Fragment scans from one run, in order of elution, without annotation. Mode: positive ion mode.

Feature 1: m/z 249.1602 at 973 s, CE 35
101.0643:52 115.0174:331 117.1029:108 131.0717:301 173.0981:999 175.1249:98 193.0100:35 222.1191:78 231.0971:97

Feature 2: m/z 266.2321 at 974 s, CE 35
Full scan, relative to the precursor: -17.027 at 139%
120.0605:32 202.0250:89 222.1480:215 230.2051:59 238.0575:119 248.0811:267 257.8442:999

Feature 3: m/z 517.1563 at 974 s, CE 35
163.1247:999 325.1977:357 337.1190:75 355.2097:154 429.8860:109 481.1905:61 486.7592:49 496.8455:77 498.3853:118 499.1627:189

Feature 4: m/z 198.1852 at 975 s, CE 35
79.1132:282 83.0295:999 86.0879:169 95.1086:402 97.0691:896 128.1051:221 139.1326:118 142.1855:81 177.0929:167 180.1826:285

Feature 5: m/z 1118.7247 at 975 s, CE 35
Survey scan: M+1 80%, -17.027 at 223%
420.0568:887 617.3053:999

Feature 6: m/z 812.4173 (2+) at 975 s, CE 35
667.2493:148 680.5638:369 681.3782:431 723.9730:112 737.1724:644 737.9560:999 789.5569:306 794.6187:194 1166.5110:144 1167.4948:120

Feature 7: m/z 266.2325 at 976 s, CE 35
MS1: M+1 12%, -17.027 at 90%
120.0887:60 201.9869:88 222.2102:174 230.1721:88 237.9732:159 248.0691:543 249.0933:39 257.7538:999

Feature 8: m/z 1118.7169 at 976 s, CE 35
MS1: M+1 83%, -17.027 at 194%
340.3744:302 646.0741:618 699.4380:999 793.3407:174 881.2966:233

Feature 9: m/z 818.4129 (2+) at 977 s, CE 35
666.0438:177 679.9753:473 736.5137:774 744.4755:176 778.0432:506 786.5762:999 1065.3943:192 1164.4283:452 1165.6025:168 1221.5874:191

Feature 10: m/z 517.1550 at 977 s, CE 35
163.0846:999 325.0397:485 355.0625:296 371.0729:116 411.4598:151 430.1914:191 449.4004:155 498.1853:127 498.9203:170 499.5905:199

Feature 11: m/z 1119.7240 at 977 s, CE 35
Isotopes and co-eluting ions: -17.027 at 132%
358.3079:474 773.9003:999 805.2240:699 1006.2015:873

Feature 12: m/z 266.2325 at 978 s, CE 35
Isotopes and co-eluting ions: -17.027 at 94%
120.1154:107 202.0914:70 222.2063:176 230.0503:160 231.0729:35 238.0082:97 248.1163:999 249.1953:76

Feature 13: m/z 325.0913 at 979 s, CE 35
145.1549:35 163.0753:999 181.0225:243 268.1765:278 269.2865:60

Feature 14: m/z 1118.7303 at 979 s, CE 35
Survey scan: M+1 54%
486.0936:455 635.1454:921 802.6576:399 893.7191:999

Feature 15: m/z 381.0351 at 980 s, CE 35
311.9690:319 313.0128:999

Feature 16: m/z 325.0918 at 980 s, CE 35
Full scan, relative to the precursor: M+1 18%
145.1176:32 163.0743:999 181.0607:252 268.1437:123 269.1359:41

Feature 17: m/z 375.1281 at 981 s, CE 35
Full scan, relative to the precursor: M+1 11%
164.0600:423 180.1292:186 210.2343:105 213.0822:822 275.3384:94 308.0863:999 309.8488:228 357.3096:408 360.0603:126 367.1469:292

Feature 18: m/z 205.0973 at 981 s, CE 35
188.0731:999

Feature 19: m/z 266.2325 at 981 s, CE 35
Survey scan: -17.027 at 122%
120.1107:95 202.1004:67 208.2521:37 222.1267:116 230.0961:173 237.9642:111 248.1273:999 249.0727:82 258.2209:209

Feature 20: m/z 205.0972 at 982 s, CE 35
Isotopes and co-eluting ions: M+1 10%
188.0999:999

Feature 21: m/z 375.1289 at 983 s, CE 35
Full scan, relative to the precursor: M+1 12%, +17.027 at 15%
164.1753:384 213.0692:257 264.0584:116 295.3201:105 308.1571:999 332.0165:110 347.2030:119 353.8282:63 357.1889:486 358.1546:110

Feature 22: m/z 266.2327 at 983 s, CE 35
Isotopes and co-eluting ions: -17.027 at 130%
120.1482:118 202.0971:162 208.1472:55 222.0946:156 223.1698:31 230.0582:145 237.9964:242 248.0948:999 249.0983:63 257.9227:839

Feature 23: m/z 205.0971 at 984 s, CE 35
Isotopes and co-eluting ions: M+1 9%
188.1140:999

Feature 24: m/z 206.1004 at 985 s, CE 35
188.2642:46 189.0680:999

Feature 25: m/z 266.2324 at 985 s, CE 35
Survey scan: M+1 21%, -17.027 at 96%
119.9371:73 202.0611:153 204.2425:45 222.1306:205 223.0682:36 230.0934:98 238.0792:239 248.0368:667 249.1574:80 257.8419:999

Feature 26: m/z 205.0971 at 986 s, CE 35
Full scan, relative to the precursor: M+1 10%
188.1079:999

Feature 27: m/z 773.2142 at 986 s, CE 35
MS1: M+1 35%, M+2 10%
303.2056:378 449.1876:97 465.0887:999 610.8972:374 626.9759:501

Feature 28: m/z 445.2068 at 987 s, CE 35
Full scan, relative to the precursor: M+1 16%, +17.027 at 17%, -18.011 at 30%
144.0832:644 283.1702:513 288.3326:645 289.1875:898 306.0463:682 306.9550:573 355.1680:469 399.2448:443 412.8044:389 427.1944:999

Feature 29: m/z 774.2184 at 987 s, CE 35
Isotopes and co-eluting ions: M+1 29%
303.1492:390 304.0881:108 450.1721:163 465.2350:771 466.0856:999 611.9432:392 627.1260:277 628.0531:746 732.8192:101 756.1877:129

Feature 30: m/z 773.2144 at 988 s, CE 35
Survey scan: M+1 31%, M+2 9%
303.1326:380 449.1432:101 465.1011:999 610.9214:419 626.9035:479

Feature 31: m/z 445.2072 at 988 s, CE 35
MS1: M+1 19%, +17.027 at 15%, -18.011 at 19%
144.1772:180 271.2744:335 283.0521:247 289.2082:530 305.9969:467 307.1811:999 383.1800:135 399.2930:113 427.1521:318 436.3445:290

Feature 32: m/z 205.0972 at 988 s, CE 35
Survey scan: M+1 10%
188.1014:999

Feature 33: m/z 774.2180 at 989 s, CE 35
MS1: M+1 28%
303.1566:395 304.1882:179 450.0748:319 465.0397:605 466.0861:999 491.7151:149 611.1515:127 612.0654:614 627.0769:128 627.9907:617

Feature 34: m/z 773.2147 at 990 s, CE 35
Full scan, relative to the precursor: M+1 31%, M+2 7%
303.2041:420 345.1722:32 449.1443:107 465.0212:999 610.4846:71 611.1072:315 626.9673:512

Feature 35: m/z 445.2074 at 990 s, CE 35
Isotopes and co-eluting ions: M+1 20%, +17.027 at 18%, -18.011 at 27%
144.0272:181 145.0399:200 271.0685:94 283.1021:135 287.9099:508 289.0207:550 306.2847:474 307.1973:999 330.0568:165 427.1960:286

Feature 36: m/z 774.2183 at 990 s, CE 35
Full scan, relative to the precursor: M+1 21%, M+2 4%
303.1942:350 304.1146:290 449.0460:214 465.1013:920 466.1749:815 499.3585:169 612.0331:792 626.7774:186 627.9583:999 755.4759:169

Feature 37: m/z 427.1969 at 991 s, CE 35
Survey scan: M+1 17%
173.0185:96 203.2271:89 247.0707:323 265.2037:999 303.0032:83 386.2472:82 405.3540:113 409.0945:472 412.1877:109 418.3258:119

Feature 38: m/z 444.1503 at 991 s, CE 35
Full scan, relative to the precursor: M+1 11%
144.0530:193 252.1911:33 270.0971:162 280.1605:34 288.0342:742 306.0333:999 408.3414:37 426.1291:141 435.0794:58

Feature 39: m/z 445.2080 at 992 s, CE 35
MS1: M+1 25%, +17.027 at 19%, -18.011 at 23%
144.0352:288 271.2521:451 283.0952:404 288.1982:650 289.1258:726 307.0964:999 355.0341:256 399.8047:379 403.3914:262 427.0469:325

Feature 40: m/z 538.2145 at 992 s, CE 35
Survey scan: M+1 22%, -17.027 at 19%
197.0334:999

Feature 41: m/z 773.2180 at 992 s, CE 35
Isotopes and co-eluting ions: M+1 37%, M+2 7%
303.1001:406 449.3190:41 465.0236:999 575.1211:61 593.3932:44 611.0196:268 626.8786:517 745.5049:67 753.6445:43 755.0168:54

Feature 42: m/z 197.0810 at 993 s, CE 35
155.0680:999

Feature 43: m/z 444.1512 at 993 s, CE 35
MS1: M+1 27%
136.0907:141 144.0782:173 270.1509:148 280.1311:82 288.0956:690 298.0629:107 306.0595:999 426.0671:198 434.6764:78 435.3103:85

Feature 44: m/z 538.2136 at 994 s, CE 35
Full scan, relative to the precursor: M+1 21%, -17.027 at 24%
155.0869:45 197.0491:999 520.1743:30

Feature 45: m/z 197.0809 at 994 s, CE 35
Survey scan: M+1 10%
155.0608:999

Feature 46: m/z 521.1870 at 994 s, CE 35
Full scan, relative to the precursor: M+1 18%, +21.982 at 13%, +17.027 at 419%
197.2144:521 291.0423:223 294.7827:235 310.9767:209 359.1042:961 392.4645:207 461.3962:417 503.1980:999 511.8731:205 512.5049:277

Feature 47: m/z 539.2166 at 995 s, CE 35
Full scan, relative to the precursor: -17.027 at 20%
155.0641:72 197.0787:999 198.0675:754 359.0964:44 360.1847:68 376.8405:38 520.6346:89

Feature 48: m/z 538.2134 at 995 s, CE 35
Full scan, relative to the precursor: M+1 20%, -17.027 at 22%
155.1608:45 197.0505:999 520.3427:44

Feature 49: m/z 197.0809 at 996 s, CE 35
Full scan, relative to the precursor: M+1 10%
155.0829:999

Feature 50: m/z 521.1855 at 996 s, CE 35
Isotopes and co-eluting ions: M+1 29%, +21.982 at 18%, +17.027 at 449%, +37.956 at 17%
197.1174:459 279.1593:243 293.0888:246 341.0889:548 436.8448:249 447.2423:374 476.9006:254 491.2078:187 503.1594:999 512.5108:263

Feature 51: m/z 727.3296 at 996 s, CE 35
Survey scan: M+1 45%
207.2387:516 347.1972:64 553.4697:999 554.1220:401 562.9090:40 664.9159:32 669.3475:131 677.0703:42 709.5565:65

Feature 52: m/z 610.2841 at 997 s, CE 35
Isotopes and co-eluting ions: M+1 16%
195.0079:143 365.3585:82 366.2117:117 369.2047:98 397.2528:494 398.3455:999 437.1890:153 448.2437:430 449.2537:942 578.1931:390

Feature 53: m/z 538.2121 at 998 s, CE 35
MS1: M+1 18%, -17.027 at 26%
155.1576:41 197.0649:999 356.9927:38 520.1248:88 520.9539:30

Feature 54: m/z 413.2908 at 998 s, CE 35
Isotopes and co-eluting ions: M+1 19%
153.1335:90 163.0147:86 207.2171:999 237.1598:146 251.2007:42 293.1084:95 336.9257:52 341.2401:37 395.0974:70 396.2571:48

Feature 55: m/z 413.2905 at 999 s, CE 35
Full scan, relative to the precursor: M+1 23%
163.1725:74 190.1958:119 207.2416:999 237.2716:291 293.0580:53 366.9522:41 395.0787:67 400.9408:36

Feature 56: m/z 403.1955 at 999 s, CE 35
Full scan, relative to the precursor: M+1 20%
261.3224:420 295.9362:796 329.9164:690 340.8979:352 343.3043:377 358.0997:355 365.3208:601 383.3310:328 385.1291:587 393.7561:999

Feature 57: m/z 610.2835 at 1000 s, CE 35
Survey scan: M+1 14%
195.1229:129 365.3116:80 366.2062:122 369.2344:116 397.2194:469 398.2993:999 437.1595:124 448.2702:521 449.2003:968 578.2618:317

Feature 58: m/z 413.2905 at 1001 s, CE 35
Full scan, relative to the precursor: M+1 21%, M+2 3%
163.1114:87 190.2262:100 207.2263:999 237.0775:169 279.1110:30 293.0359:43 332.2027:60 344.9262:35 395.0141:42

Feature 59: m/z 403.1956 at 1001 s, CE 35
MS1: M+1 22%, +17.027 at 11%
182.1592:152 305.0761:203 312.9672:384 322.9795:242 348.3670:154 360.3405:347 367.1895:332 385.0578:999 390.7524:404 394.8399:139

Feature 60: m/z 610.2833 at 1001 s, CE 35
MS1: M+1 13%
195.1098:127 196.1449:71 366.2400:158 369.2607:107 397.2215:436 398.2605:954 437.2234:124 448.2259:488 449.2203:999 578.2844:360

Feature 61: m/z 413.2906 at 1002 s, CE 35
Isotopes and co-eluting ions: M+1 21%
163.1555:191 190.1249:71 207.1489:999 237.1857:383 251.2762:51 279.1320:60 293.2079:139 344.8869:89 395.1881:215 404.7859:51

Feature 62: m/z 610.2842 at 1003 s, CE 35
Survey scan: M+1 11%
195.0705:166 236.1697:70 366.2259:119 369.1855:80 397.2035:458 398.2180:960 437.1334:110 448.1839:484 449.1884:999 578.3170:301

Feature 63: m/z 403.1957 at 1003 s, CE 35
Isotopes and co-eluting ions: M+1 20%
249.0186:293 264.8034:526 296.9399:345 353.9774:416 357.1797:437 375.3676:226 378.9819:207 381.8209:238 385.1670:999 394.2337:603

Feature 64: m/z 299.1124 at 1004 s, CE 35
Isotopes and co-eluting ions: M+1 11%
137.1327:999 253.0801:55 281.2121:51

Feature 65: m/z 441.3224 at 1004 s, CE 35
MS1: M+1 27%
207.1773:167 235.2039:169 278.9225:46 347.1255:49 391.7530:81 395.0281:97 405.1077:134 423.1356:999 424.1836:97 431.9495:81

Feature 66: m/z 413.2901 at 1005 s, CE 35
163.0439:360 237.2071:517 293.1782:202 343.8531:269 344.9881:999 367.1559:174 377.0898:316 381.7041:178 395.1131:882 404.2974:488

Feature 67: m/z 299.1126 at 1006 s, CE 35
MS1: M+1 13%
137.1250:999 253.1811:68 281.1644:118

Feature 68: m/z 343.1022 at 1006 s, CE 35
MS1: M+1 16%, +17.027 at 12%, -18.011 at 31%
163.1594:118 181.1417:42 275.0273:34 279.1508:60 280.0755:30 297.1389:999 298.2208:738 324.9757:425

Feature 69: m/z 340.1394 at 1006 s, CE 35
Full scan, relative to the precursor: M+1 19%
137.0436:81 163.1447:120 178.1279:63 259.1547:200 272.1193:999 272.7438:87 305.2224:160 321.0379:62 322.1151:130 331.1047:70

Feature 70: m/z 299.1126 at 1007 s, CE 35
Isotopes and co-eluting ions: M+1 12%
137.1352:999 253.1716:152 263.2248:35 281.1228:122

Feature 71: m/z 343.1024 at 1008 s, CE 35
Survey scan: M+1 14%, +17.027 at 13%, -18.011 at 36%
163.0595:120 181.2074:48 274.9898:55 279.1641:37 280.0941:47 297.1174:999 298.1767:919 324.9705:548

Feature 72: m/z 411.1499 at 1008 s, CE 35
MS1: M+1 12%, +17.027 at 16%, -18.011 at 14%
249.2026:145 297.6985:188 304.3535:253 305.1226:410 308.0129:183 342.0296:232 347.1895:406 365.1720:407 393.0922:999 402.8631:154

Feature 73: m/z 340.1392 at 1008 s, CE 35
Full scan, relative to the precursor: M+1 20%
126.9867:43 137.0602:63 163.0671:104 259.0898:209 272.1300:999 305.1916:179 320.8195:68 322.1605:213 331.0033:80 331.9501:43

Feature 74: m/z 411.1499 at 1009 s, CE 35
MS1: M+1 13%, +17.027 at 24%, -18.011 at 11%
231.0299:616 249.2036:241 253.2087:226 342.1439:309 342.9095:424 345.3306:276 347.2447:492 351.0679:279 392.3505:381 393.2947:999

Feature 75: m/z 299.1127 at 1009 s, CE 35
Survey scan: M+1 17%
137.1344:999 179.0262:139 211.0404:178 218.0570:64 235.1335:44 253.1729:323 254.9573:44 257.3053:43 271.1653:44 281.1747:390

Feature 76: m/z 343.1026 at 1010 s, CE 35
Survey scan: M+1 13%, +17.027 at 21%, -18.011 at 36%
163.1479:300 181.0878:149 274.9907:96 279.2749:72 280.0905:122 297.1630:596 298.1595:926 325.0327:999 334.1240:119 334.7948:80

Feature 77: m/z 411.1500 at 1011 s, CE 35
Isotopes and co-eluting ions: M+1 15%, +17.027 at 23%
250.1703:254 342.0538:208 343.0337:580 370.7503:218 393.3294:999 395.7513:216 396.4214:213 399.9929:514 401.8534:245 402.7460:564

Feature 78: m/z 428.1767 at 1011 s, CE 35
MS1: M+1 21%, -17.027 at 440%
217.2334:134 235.0652:160 375.2680:73 393.1269:999 410.8529:219

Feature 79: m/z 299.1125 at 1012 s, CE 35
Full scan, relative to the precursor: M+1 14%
137.1751:999 163.1509:80 179.0565:142 253.0569:242 254.2001:180 254.8681:201 271.1953:108 278.0545:95 281.3009:410 289.9286:254

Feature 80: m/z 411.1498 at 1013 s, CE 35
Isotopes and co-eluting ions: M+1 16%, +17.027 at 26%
235.1075:198 248.9688:210 342.0688:198 342.9557:731 353.2892:233 366.9104:221 369.6731:143 393.2134:999 396.1576:146 402.4750:251

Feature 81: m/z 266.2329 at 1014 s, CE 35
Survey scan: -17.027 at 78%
166.1258:35 184.0510:33 202.0217:141 220.2458:41 222.0878:185 223.2045:69 237.9300:300 248.2050:46 257.8968:999

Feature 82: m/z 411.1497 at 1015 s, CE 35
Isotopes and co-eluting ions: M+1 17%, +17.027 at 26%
231.1262:287 234.9908:739 315.2380:323 341.8723:417 342.9000:999 350.2721:332 352.9796:617 379.0821:313 393.1630:852 396.3815:374

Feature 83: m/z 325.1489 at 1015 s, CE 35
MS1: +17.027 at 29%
145.1394:41 163.0431:999 181.0803:269 268.1511:250 269.1718:107 307.0556:33 308.1513:70

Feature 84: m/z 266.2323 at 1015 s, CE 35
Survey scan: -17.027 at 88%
120.0578:51 121.1620:52 167.0841:42 184.1987:38 202.1286:148 222.1505:203 223.0925:39 238.0526:383 248.0311:43 257.8708:999

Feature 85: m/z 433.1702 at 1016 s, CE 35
257.2500:856 271.2689:180 282.9746:153 299.1752:210 351.3167:215 379.3665:156 387.0838:196 397.0662:325 405.7755:216 415.1511:999

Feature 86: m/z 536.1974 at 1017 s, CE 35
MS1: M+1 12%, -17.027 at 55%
177.1359:330 195.0349:999 324.9091:203 339.3596:30 355.7278:64 482.5062:40 500.6121:117 517.6035:67 518.5583:294

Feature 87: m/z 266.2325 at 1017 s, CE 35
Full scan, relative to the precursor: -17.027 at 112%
166.1406:47 167.1788:74 202.0271:316 220.1874:46 222.2144:260 223.2026:73 237.9400:440 248.1128:42 249.0999:67 257.8793:999

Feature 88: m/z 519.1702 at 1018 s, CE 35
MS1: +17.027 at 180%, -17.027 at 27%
337.0430:137 347.3195:104 357.1805:192 370.7140:135 387.0505:102 449.1296:133 483.4252:175 500.1600:194 501.2430:999 502.1951:132

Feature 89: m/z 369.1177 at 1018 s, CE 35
177.1124:145 249.0719:65 279.2998:67 287.0437:122 303.1377:73 309.0599:139 321.0855:66 327.2977:62 332.9910:212 351.0868:999

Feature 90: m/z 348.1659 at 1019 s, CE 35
151.1716:999 169.0700:72 235.1458:58 302.1159:139 312.0992:65 324.1076:53 329.1738:64 330.1726:217 339.0115:162 339.7463:78

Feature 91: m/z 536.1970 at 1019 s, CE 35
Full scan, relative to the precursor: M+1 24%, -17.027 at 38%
177.1439:465 195.1703:999 288.7693:67 325.0581:114 355.9752:111 364.1310:100 373.8347:59 500.5096:82 517.7297:143 518.6111:347

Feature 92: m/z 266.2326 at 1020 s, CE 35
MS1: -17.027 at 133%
166.1042:39 202.0221:209 222.1126:177 223.0947:66 238.0246:322 248.0925:34 249.1691:86 257.8778:999

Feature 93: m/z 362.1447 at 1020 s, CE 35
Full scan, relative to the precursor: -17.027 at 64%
165.0528:484 180.0813:244 183.0233:999 200.1095:159 231.1586:80 249.0635:608 291.1097:255 309.0596:301 344.2628:300 344.9871:403

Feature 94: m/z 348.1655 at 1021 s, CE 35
136.0542:123 151.1917:999 167.8894:101 227.2273:75 302.1599:81 304.9854:150 312.3844:92 330.0692:529 331.0067:235 341.7763:65

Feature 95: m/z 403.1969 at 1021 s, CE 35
172.1659:246 241.1074:646 283.3181:218 318.9617:224 333.1924:999 335.0801:252 349.1270:341 385.2146:911 387.6563:335 393.7529:392

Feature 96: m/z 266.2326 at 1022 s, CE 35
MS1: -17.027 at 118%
166.0782:31 202.1135:119 222.0907:172 223.0900:59 237.9502:292 248.2650:61 249.1514:125 257.8968:999

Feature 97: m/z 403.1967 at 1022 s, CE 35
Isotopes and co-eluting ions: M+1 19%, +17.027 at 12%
226.1113:123 293.3332:299 329.1004:152 333.3237:999 335.2552:123 337.2584:240 343.0818:169 385.2661:920 388.1414:379 391.3654:317

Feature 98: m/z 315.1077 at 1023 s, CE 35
153.0682:999 191.1191:68 218.9487:103 253.1828:61 255.1737:136 269.2013:143 273.2853:136 274.1473:61 286.8003:73 297.2234:467

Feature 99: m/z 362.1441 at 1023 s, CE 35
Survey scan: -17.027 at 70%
123.1014:167 165.0124:385 180.1617:222 183.0678:999 248.9812:535 291.0908:303 309.0086:447 316.2311:206 344.1999:161 344.9370:401

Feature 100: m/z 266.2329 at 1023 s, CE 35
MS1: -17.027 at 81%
166.0939:60 202.0513:294 222.0701:170 223.1660:45 238.0311:458 248.2487:40 249.0957:35 257.9457:999

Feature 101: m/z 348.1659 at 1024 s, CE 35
151.0482:451 258.1933:193 267.1010:213 284.3332:130 302.2961:193 311.9576:304 330.2035:999 331.1815:133 336.3059:168 339.0886:509

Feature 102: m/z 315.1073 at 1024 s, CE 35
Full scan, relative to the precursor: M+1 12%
153.0693:999 176.8261:32 255.1474:155 267.3257:74 269.0814:35 286.9269:75 297.3045:327 306.3102:43

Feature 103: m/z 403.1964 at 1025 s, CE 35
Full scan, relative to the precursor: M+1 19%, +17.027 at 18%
238.2279:177 285.0665:285 308.2612:148 321.1768:210 341.4247:189 385.1891:999 388.1750:202 393.2126:285 393.9975:330 394.7087:707

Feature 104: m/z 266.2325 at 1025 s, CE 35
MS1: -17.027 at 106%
166.1058:77 167.1036:75 202.0014:541 203.0859:68 222.1651:585 223.2213:109 238.0473:999 239.0123:95 248.2122:134 249.0057:395

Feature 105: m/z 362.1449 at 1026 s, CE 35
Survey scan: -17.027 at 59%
165.0968:430 180.0959:361 183.0134:999 200.0859:182 249.0335:650 291.1323:366 309.2000:269 316.1692:884 344.3978:732 345.1104:452

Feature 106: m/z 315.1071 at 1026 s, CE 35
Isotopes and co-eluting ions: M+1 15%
153.0560:999 255.2666:174 267.1705:45 270.9085:46 273.1185:58 287.1816:48 297.0860:296

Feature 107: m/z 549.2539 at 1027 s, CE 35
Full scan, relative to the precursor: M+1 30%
369.2256:298 387.1662:999 461.2113:385 499.5129:397 511.6104:311 522.1547:398 527.2382:285 531.2280:548 536.6404:321 537.6727:477

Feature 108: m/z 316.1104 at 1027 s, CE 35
153.1383:827 154.0837:329 216.1324:177 270.2129:230 271.6992:181 288.2279:283 295.0137:210 298.1157:999 299.0550:291 307.2048:467

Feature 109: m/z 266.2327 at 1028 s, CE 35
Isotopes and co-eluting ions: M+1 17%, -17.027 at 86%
184.8176:60 202.0152:449 221.0082:54 222.1952:367 223.1197:96 237.9719:816 239.0630:47 248.2509:102 249.1316:158 258.2283:999

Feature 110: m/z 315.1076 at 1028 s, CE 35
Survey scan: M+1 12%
153.1131:999 248.8169:38 255.2072:54 267.1811:50 269.0997:34 270.2127:43 273.1508:50 287.1479:79 292.0755:47 297.3008:170

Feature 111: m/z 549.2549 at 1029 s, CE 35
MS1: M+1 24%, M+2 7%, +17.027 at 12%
224.8986:674 369.0887:197 386.6813:358 452.3699:199 468.9403:250 522.6265:273 530.9498:999 531.6640:178 536.4021:281 542.8273:280

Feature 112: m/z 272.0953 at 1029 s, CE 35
151.1518:999 212.2576:61 229.1835:45 230.0924:34 244.0730:45 263.1154:77

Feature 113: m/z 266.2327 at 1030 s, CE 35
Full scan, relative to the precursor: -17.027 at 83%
166.0604:32 174.0090:36 202.0251:193 222.1020:141 223.1259:45 237.9562:338 248.1349:37 249.1239:161 257.8719:999

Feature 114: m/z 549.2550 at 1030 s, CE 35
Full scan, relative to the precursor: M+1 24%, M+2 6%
207.1143:329 224.7596:323 369.0672:300 386.3246:445 387.0089:999 462.9509:294 513.2849:362 528.7390:348 531.1555:481 536.8838:353

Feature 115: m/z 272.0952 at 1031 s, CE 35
151.0589:999 254.1731:81

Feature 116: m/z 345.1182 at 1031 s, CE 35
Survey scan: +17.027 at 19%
190.9898:97 214.0935:541 246.0828:67 253.1202:93 256.8875:69 275.9840:113 277.1573:143 327.0095:999 328.0313:218 336.3010:167

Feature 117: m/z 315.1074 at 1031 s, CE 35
109.0972:141 177.1187:116 236.7395:182 246.0740:112 249.1078:312 269.3320:145 273.2931:758 279.0551:156 287.1899:182 297.1038:999

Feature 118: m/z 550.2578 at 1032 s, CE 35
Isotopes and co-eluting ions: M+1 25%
330.2708:519 387.2855:238 403.1893:635 413.2581:148 431.1700:999 512.7689:152 514.0607:301 532.2111:671 535.0572:174 539.0525:156

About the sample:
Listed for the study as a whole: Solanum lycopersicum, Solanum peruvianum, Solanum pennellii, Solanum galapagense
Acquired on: LTQ-FT (Thermo Fisher Scientific)
Sample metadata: organism: Solanum peruvianum; tissue: fruit; cultivar: LA0372
Study: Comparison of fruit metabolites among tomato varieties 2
